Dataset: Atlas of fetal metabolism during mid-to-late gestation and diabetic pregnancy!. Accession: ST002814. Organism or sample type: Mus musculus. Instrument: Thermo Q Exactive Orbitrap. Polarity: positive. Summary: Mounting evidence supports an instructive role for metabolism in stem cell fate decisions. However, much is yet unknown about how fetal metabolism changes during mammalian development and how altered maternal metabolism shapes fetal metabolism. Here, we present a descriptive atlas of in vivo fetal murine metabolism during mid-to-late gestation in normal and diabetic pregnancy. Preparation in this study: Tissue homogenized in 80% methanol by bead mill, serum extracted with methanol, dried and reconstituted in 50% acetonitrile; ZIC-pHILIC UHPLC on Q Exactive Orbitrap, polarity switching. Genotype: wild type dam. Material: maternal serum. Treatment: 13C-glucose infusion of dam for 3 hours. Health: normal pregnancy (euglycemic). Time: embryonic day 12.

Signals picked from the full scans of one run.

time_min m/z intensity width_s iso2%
10.93 134.094 1.2e4 17 -
10.93 347.093 1.1e4 17 -
10.93 258.979 1.1e4 31 -
10.93 347.105 7.8e3 17 -
10.93 171.053 7.6e3 62 -
10.93 334.974 7.4e3 28 -
10.93 70.066 7.3e3 14 -
10.93 136.107 6.1e3 14 -
10.99 155.079 6.6e4 24 -
10.99 163.107 3.2e4 24 -
10.99 133.056 1.8e4 17 -
10.99 177.086 1.2e4 24 -
10.99 133.101 7.7e3 17 -
10.99 253.096 5.8e3 18 -
10.99 356.956 3.5e3 14 -
11.05 177.061 1.3e4 21 -
11.05 196.093 7.6e3 18 -
11.05 195.059 5.9e3 21 -
11.23 161.079 6.4e4 14 -
11.29 189.134 8.9e4 28 -
11.29 240.924 5.8e3 42 -
11.29 161.100 4.2e3 24 -
11.34 183.110 9.3e4 24 -
11.34 205.092 2.9e4 28 -
11.34 162.125 1.9e4 21 -
11.34 281.086 1.7e4 24 -
11.34 223.090 1.3e4 21 -
11.34 281.128 9.9e3 14 -
11.34 265.150 9.4e3 21 -
11.34 205.118 8.1e3 28 -
11.34 303.068 6.7e3 17 -
11.34 138.055 4.1e3 42 -
11.40 161.105 2.2e4 24 -
11.40 372.215 2.0e4 21 -
11.40 404.174 2.0e4 38 -
11.40 199.084 7.8e3 31 -
11.40 160.129 7.7e3 28 -
11.40 280.094 5.8e3 17 -
11.46 160.097 2.2e4 31 -
11.46 161.149 1.7e4 17 -
11.46 177.127 1.3e4 41 -
11.46 250.037 1.2e4 24 -
11.46 354.035 5.7e3 49 -
11.46 280.983 5.2e3 42 -
11.46 171.120 5.2e3 42 -
11.46 241.085 4.0e3 31 -
11.46 216.159 3.8e3 35 -
11.51 142.948 6.5e4 56 -
11.51 217.950 1.7e4 56 -
11.51 177.039 1.7e4 28 -
11.51 275.090 1.3e4 52 -
11.51 163.032 1.3e4 48 -
11.51 160.022 1.3e4 24 -
11.51 157.170 1.2e4 68 -
11.51 177.094 1.1e4 34 -
11.51 160.069 8.9e3 24 -
11.51 297.960 8.8e3 49 -
11.51 160.082 6.9e3 31 -
11.51 273.959 6.6e3 38 -
11.51 140.021 5.3e3 62 -
11.51 135.080 4.8e3 56 -
11.51 212.111 4.0e3 38 -
11.51 169.086 3.9e3 45 -
11.51 179.010 3.8e3 31 -
11.57 203.006 3.5e4 62 -
11.57 202.068 2.7e4 41 -
11.57 137.984 2.6e4 48 -
11.57 122.006 2.6e4 48 -
11.57 164.930 2.4e4 49 -
11.57 120.972 1.8e4 45 -
11.57 220.925 1.7e4 52 -
11.57 162.929 1.4e4 45 -
11.57 261.120 1.4e4 55 -
11.57 201.972 1.4e4 49 -
11.57 203.150 1.3e4 28 -
11.57 178.099 1.3e4 44 -
11.57 168.946 1.2e4 42 -
11.57 256.058 1.2e4 45 -
11.57 223.954 1.2e4 38 -
11.57 242.999 1.2e4 45 -
11.57 203.052 1.1e4 34 -
11.57 197.008 1.0e4 49 -
11.57 291.068 8.9e3 56 -
11.57 332.053 8.4e3 76 -
11.57 96.958 7.3e3 45 -
11.57 239.932 6.8e3 42 -
11.57 208.089 6.5e3 28 -
11.57 375.937 6.4e3 38 -
11.57 244.033 6.0e3 45 -
11.57 143.048 5.8e3 59 -
11.57 262.906 5.8e3 42 -
11.57 180.904 5.5e3 42 -
11.57 346.981 5.5e3 49 -
11.57 82.014 5.3e3 42 -
11.57 117.070 4.9e3 31 -
11.57 142.052 4.7e3 45 -
11.63 218.984 2.1e4 62 -
11.63 144.927 1.9e4 45 -
11.63 202.921 1.2e4 38 -
11.63 177.164 1.0e4 27 -
11.63 245.983 1.0e4 102 -
11.63 180.061 7.7e3 49 -
11.63 221.017 7.3e3 45 -
11.63 253.950 7.3e3 49 -
11.63 400.886 7.3e3 24 -
11.63 219.983 6.8e3 45 -
11.63 274.993 6.7e3 52 -
11.63 160.070 6.3e3 24 -
11.63 290.034 6.2e3 56 -
11.63 222.920 5.5e3 38 -
11.63 330.072 4.8e3 52 -
11.63 318.938 4.8e3 14 -
11.69 128.953 3.5e4 48 -
11.69 186.944 1.6e4 42 -
11.69 203.955 1.3e4 45 -
11.69 177.096 1.2e4 31 -
11.69 177.129 1.1e4 28 -
11.69 274.056 9.5e3 42 -
11.69 158.922 9.3e3 56 -
11.69 198.001 9.1e3 59 -
11.69 260.010 7.5e3 56 -
11.69 313.982 6.6e3 38 -
11.69 212.033 6.0e3 45 -
11.69 205.004 6.0e3 49 -
11.69 179.027 6.0e3 42 -
11.69 136.950 5.9e3 42 -
11.69 239.964 5.2e3 24 -
11.69 251.978 4.9e3 35 -
11.69 351.936 4.6e3 28 -
11.69 312.999 4.2e3 24 -
11.75 391.959 9.1e3 28 -
11.75 322.909 7.9e3 31 -
11.75 165.070 7.6e3 59 -
11.75 158.096 7.4e3 86 -
11.75 250.994 5.4e3 42 -
11.75 131.107 5.3e3 66 -
11.75 354.284 4.6e3 62 -
11.81 212.130 1.6e4 38 -
11.86 137.071 2.1e5 17 -
11.86 257.153 3.4e4 34 -
11.86 284.196 1.6e4 31 -
11.86 251.159 8.5e3 14 -
11.92 84.081 6.7e4 14 -
11.92 209.074 5.1e4 47 -
11.92 289.053 2.7e4 40 -
11.92 266.078 2.5e4 44 -
11.92 249.067 1.6e4 44 -
11.92 260.171 1.5e4 23 -
11.92 380.169 8.1e3 23 -
11.97 147.100 7.3e4 23 -
11.97 267.112 5.8e4 40 -
11.97 147.124 5.6e4 26 -
11.97 246.181 3.2e4 26 -
11.97 388.188 2.5e4 51 -
11.97 267.058 1.9e4 44 -
11.97 361.121 1.6e4 30 -
11.97 204.134 1.5e4 17 -
11.97 285.068 1.5e4 36 -
11.97 112.076 1.5e4 30 -
11.97 361.108 7.9e3 33 -
12.03 147.131 2.8e5 17 -
12.03 147.106 2.3e5 17 -
12.03 315.187 1.3e5 26 12
12.03 147.088 8.6e4 27 -
12.03 147.120 7.9e4 30 -
12.03 147.104 7.8e4 17 -
12.03 147.138 6.4e4 27 -
12.03 226.086 5.3e4 36 -
12.03 147.122 5.1e4 26 -
12.03 267.071 4.2e4 36 -
12.03 207.092 3.3e4 33 -
12.03 207.050 3.1e4 36 -
12.03 475.168 3.1e4 23 -
12.03 130.070 2.3e4 27 -
12.03 353.146 2.1e4 30 -
12.03 499.251 2.1e4 23 -
12.03 435.158 1.9e4 23 -
12.03 559.268 1.7e4 20 -
12.03 581.250 1.6e4 23 -
12.03 651.360 1.5e4 13 -
12.03 435.145 1.4e4 26 -
12.03 225.090 1.3e4 27 -
12.03 169.071 1.3e4 26 -
12.03 169.087 1.1e4 26 -
12.03 282.221 9.9e3 366 -
12.03 429.141 9.8e3 23 -
12.03 351.045 8.6e3 26 -
12.08 148.110 2.8e5 23 -
12.08 315.199 2.7e5 20 -
12.08 191.076 2.6e5 36 -
12.08 191.102 2.3e5 23 -
12.08 84.081 1.3e5 23 -
12.08 185.068 1.3e5 26 -
12.08 337.181 1.3e5 23 -
12.08 129.102 1.1e5 23 -
12.08 210.108 6.9e4 40 -
12.08 461.292 6.4e4 20 -
12.08 331.164 5.7e4 26 -
12.08 359.163 5.6e4 26 -
12.08 477.269 5.4e4 20 -
12.08 483.273 3.4e4 20 -
12.08 629.379 2.7e4 13 -
12.08 607.397 2.3e4 13 -
12.08 340.189 2.3e4 23 -
12.08 317.217 2.1e4 30 -
12.08 645.356 2.0e4 13 -
12.08 335.186 1.5e4 20 -
12.08 380.181 1.4e4 20 -
12.08 402.163 1.3e4 26 -
12.08 372.190 9.1e3 16 -
12.08 431.011 9.1e3 30 -
12.08 150.076 9.0e3 277 -
12.08 229.073 9.0e3 27 -
12.08 196.080 7.3e3 64 -
12.14 337.169 4.4e4 30 -
12.14 413.163 4.1e4 30 -
12.14 212.105 2.6e4 33 -
12.14 130.102 2.0e4 23 -
12.14 469.014 1.4e4 37 -
12.14 345.048 1.2e4 33 -
12.14 74.024 1.2e4 51 -
12.14 169.036 1.2e4 23 -
12.14 169.118 1.1e4 27 -
12.14 130.091 1.1e4 20 -
12.14 111.055 7.8e3 23 -
12.14 113.060 7.7e3 68 -
12.14 239.148 7.0e3 72 -
12.19 147.135 1.1e5 23 -
12.19 147.096 7.1e4 20 -
12.19 147.102 5.0e4 33 -
12.19 174.123 3.7e4 23 -
12.19 173.109 3.3e4 37 -
12.19 369.055 2.9e4 37 -
12.19 447.032 1.7e4 33 -
12.19 273.068 1.2e4 27 -
12.19 268.115 7.3e3 30 -
12.25 251.135 7.1e4 40 16
12.25 347.073 1.6e4 33 -
12.25 225.052 1.5e4 44 -
12.25 385.028 8.5e3 13 -
12.30 147.161 9.8e4 33 -
12.30 363.045 2.3e4 40 -
12.30 147.062 2.0e4 27 -
12.30 289.040 7.6e3 13 -
12.36 231.069 2.4e4 24 -
12.36 128.071 1.1e4 277 -
12.47 175.150 5.9e4 34 -
12.47 175.146 5.5e4 21 -
12.47 175.085 3.3e4 14 -
12.47 177.112 1.7e4 287 -
12.47 128.107 7.9e3 241 -
12.54 175.125 1.0e5 24 40
12.54 175.134 6.3e4 14 -
12.54 212.059 1.8e4 34 -
12.54 160.133 9.8e3 250 -
12.54 217.082 8.8e3 230 -
12.54 186.112 8.6e3 247 -
12.54 136.075 7.7e3 244 -
12.54 187.133 6.1e3 193 -
12.59 158.092 1.1e5 27 -
12.59 386.206 1.1e5 24 -
12.59 349.230 8.9e4 17 -
12.59 238.114 8.2e4 27 13
12.59 219.108 7.4e4 27 -
12.59 371.211 6.1e4 17 -
12.59 178.129 4.2e4 27 -
12.59 237.080 3.5e4 27 -
12.59 213.074 3.4e4 24 -
12.59 295.077 2.8e4 27 -
12.59 130.097 2.6e4 27 -
12.59 235.098 2.1e4 21 -
12.59 201.115 2.1e4 21 -
12.59 179.090 1.7e4 24 -
12.59 253.096 1.4e4 31 -
12.59 223.096 1.4e4 305 -
12.59 475.038 1.2e4 14 -
12.59 317.059 1.1e4 21 -
12.59 157.108 1.1e4 17 -
12.59 295.118 1.0e4 21 -
12.59 82.014 9.6e3 161 -
12.59 401.247 8.9e3 247 -
12.59 262.143 7.7e3 237 -
12.59 198.149 7.6e3 244 -
12.59 101.071 7.2e3 234 -
12.65 175.144 2.2e5 24 -
12.65 175.179 1.8e5 27 -
12.65 175.127 1.6e5 27 106
12.65 175.060 1.2e5 14 -
12.65 219.082 1.1e5 27 -
12.65 175.055 9.1e4 38 -
12.65 175.129 5.2e4 27 -
12.65 254.092 4.2e4 27 -
12.65 175.131 3.9e4 24 -
12.65 70.065 3.7e4 27 -
12.65 175.099 3.5e4 21 -
12.65 212.128 3.2e4 99 -
12.65 235.056 1.7e4 24 -
12.65 276.074 1.5e4 24 -
12.65 198.097 1.4e4 250 -
12.65 391.051 1.4e4 24 -
12.65 130.050 1.3e4 257 -
12.65 313.074 1.1e4 14 -
12.65 248.169 1.0e4 251 -
12.65 73.063 8.3e3 24 -
12.65 157.086 7.0e3 254 -
12.71 175.057 2.2e5 28 -
12.71 123.040 1.1e5 505 -
12.71 175.183 5.3e4 27 -
12.71 193.133 1.1e4 306 -
12.71 673.227 9.2e3 49 -
12.71 185.117 8.7e3 234 -
12.76 175.095 1.4e5 24 -
12.76 897.832 6.4e4 21 -
12.76 175.139 4.0e4 21 -
12.76 889.317 2.2e4 21 -
12.76 259.075 9.4e3 21 -
12.76 244.117 7.0e3 203 -
12.82 164.067 1.8e5 298 13
12.82 212.062 3.1e4 52 -
12.82 180.159 2.4e4 522 -
12.82 257.149 1.6e4 247 -
12.82 900.305 1.4e4 21 -
12.82 163.053 9.5e3 161 -
12.82 187.096 5.9e3 216 -
12.88 125.038 1.6e4 292 -
12.88 257.168 8.5e3 237 -
12.88 166.086 7.1e3 213 -
12.88 171.088 5.8e3 91 -
12.94 175.146 5.7e4 27 -
12.94 180.044 4.0e4 241 -
12.94 320.968 8.9e3 102 -
12.94 304.991 8.0e3 60 -
12.94 239.148 6.3e3 206 -
13.00 211.116 3.6e4 28 -
13.00 189.106 2.5e4 21 -
13.00 189.202 1.6e4 21 -
13.00 244.932 1.1e4 109 -
13.00 189.142 1.0e4 24 -
13.00 979.357 8.9e3 14 -
13.00 143.048 8.3e3 193 -
13.00 233.124 5.4e3 17 -
13.05 190.131 3.8e4 28 -
13.05 212.126 2.7e4 31 -
13.05 144.113 1.9e4 24 -
13.05 391.960 1.7e4 129 -
13.05 252.130 9.4e3 17 -
13.05 233.098 7.4e3 21 -
13.05 200.128 7.2e3 203 -
13.05 112.076 4.9e3 21 -
13.11 203.006 2.5e4 189 -
13.11 189.064 2.2e4 28 -
13.11 313.982 1.8e4 136 -
13.11 189.127 1.6e4 17 -
13.17 322.909 1.3e4 140 -
13.17 198.943 6.1e3 116 -
13.17 260.010 4.9e3 35 -
13.17 160.108 4.3e3 35 -
13.22 318.938 1.2e4 168 -
13.22 158.922 6.0e3 186 -
13.22 216.019 5.9e3 81 -
13.22 131.107 5.1e3 38 -
13.22 226.097 4.4e3 32 -
13.28 299.305 4.5e4 14 -
13.28 100.025 5.3e3 42 -
13.28 312.986 4.4e3 14 -
13.34 218.984 1.5e4 192 -
13.34 400.886 1.3e4 84 -
13.34 201.972 1.1e4 196 -
13.34 303.957 6.6e3 42 -
13.34 189.113 6.0e3 144 -
13.34 310.168 5.2e3 95 -
13.34 341.941 5.1e3 49 -
13.34 271.226 4.5e3 42 -
13.40 198.112 6.1e3 192 -
13.46 396.915 1.4e4 150 -
13.46 196.118 5.7e3 172 -
13.46 118.100 5.1e3 21 -
13.46 104.082 5.1e3 35 -
13.46 225.020 4.6e3 43 -
13.52 217.950 1.3e4 196 -
13.52 242.999 9.2e3 168 -
13.52 304.936 6.0e3 28 -
13.52 184.920 4.5e3 28 -
13.52 178.903 4.0e3 25 -
13.58 212.059 2.8e4 32 -
13.58 236.998 6.1e3 49 -
13.58 161.128 5.0e3 53 -
13.58 239.932 4.9e3 42 -
13.58 134.045 4.8e3 39 -
13.64 220.182 8.5e3 247 -
13.64 181.122 4.9e3 42 -
13.70 167.106 7.8e3 216 -
13.70 202.144 7.5e3 220 -
13.70 284.196 7.0e3 165 -
13.70 172.169 4.9e3 49 -
13.70 161.092 4.0e3 28 -
13.76 192.159 4.2e4 14 -
13.76 201.159 2.3e4 53 -
13.76 274.273 4.7e3 70 -
13.82 257.932 2.3e5 25 -
